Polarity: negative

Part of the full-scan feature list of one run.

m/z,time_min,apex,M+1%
324.768,17.94,4.9e1,-
140.871,17.94,2.9e1,-
369.743,17.94,2.1e1,-
138.870,17.94,5.7e1,-
208.833,17.94,4.0e1,-
533.693,17.94,3.6e1,-
661.599,17.94,2.4e1,-
130.877,17.94,2.1e1,-
207.833,17.95,4.9e1,-
479.692,17.95,1.7e1,-
781.513,17.95,1.3e1,-
170.874,17.96,5.3e1,-
172.869,17.96,4.6e1,-
180.861,17.96,3.6e1,-
178.866,17.96,2.7e1,-
527.693,17.96,2.4e1,-
299.819,17.96,2.4e1,-
255.836,17.96,2.1e1,-
718.528,17.96,2.0e1,-
197.902,17.96,1.9e1,-
135.903,17.97,4.1e1,-
252.828,17.97,3.5e1,-
326.767,17.97,3.0e1,-
778.543,17.97,2.1e1,-
186.875,17.97,2.1e1,-
753.542,17.97,1.9e1,-
137.897,17.97,1.6e1,-
522.685,17.97,1.3e1,-
253.835,17.98,5.6e1,-
297.829,17.98,5.6e1,-
537.708,17.98,2.5e1,-
805.513,17.98,1.6e1,-
253.840,17.99,5.8e1,-
420.784,17.99,3.9e1,-
208.837,17.99,3.4e1,-
182.896,17.99,3.0e1,-
330.817,17.99,1.4e1,-
469.774,17.99,3.6e1,-
531.682,17.99,2.9e1,-
103.919,17.99,2.7e1,-
100.932,17.99,2.1e1,-
486.675,17.99,2.0e1,-
379.772,17.99,2.0e1,-
123.902,17.99,1.0e1,-
218.868,18.00,5.9e1,-
174.876,18.00,5.5e1,-
560.679,18.00,4.2e1,-
527.679,18.00,2.5e1,-
364.797,18.00,2.4e1,-
335.789,18.00,2.1e1,-
130.885,18.00,1.8e1,-
691.597,18.00,1.4e1,-
457.771,18.00,1.4e1,-
424.775,18.01,3.4e1,-
558.683,18.01,2.2e1,-
174.831,18.01,2.2e1,-
461.754,18.01,1.3e1,-
217.861,18.02,6.1e1,-
677.616,18.02,2.2e1,-
841.474,18.02,1.1e1,-
729.584,18.02,9.5e0,-
570.703,18.03,5.9e1,-
671.624,18.03,3.1e1,-
642.619,18.03,3.1e1,-
335.798,18.03,2.6e1,-
556.682,18.03,2.4e1,-
687.647,18.03,2.3e1,-
255.832,18.03,1.8e1,-
422.769,18.03,1.3e1,-
532.710,18.03,1.2e1,-
129.881,18.04,2.1e1,-
726.582,18.04,1.9e1,-
254.826,18.04,1.9e1,-
539.717,18.04,1.5e1,-
170.875,18.05,2.6e1,-
628.658,18.05,1.7e1,-
639.639,18.05,1.2e1,-
622.599,18.05,9.1e0,-
718.607,18.05,1.9e1,-
722.601,18.05,1.6e1,-
860.489,18.05,1.4e1,-
117.934,18.05,1.4e1,-
704.609,18.05,9.1e0,-
530.690,18.05,7.1e0,-
103.923,18.06,2.5e1,-
369.754,18.06,1.6e1,-
376.794,18.06,1.5e1,-
372.794,18.06,1.0e1,-
496.711,18.07,3.6e1,-
759.579,18.07,2.8e1,-
687.627,18.07,2.6e1,-
527.689,18.07,1.9e1,-
753.554,18.07,1.8e1,-
697.565,18.07,1.3e1,-
337.763,18.07,9.4e0,-
683.630,18.08,1.6e1,-
261.861,18.08,1.6e1,-
162.927,18.08,8.1e0,-
453.789,18.09,3.2e1,-
646.624,18.09,2.3e1,-
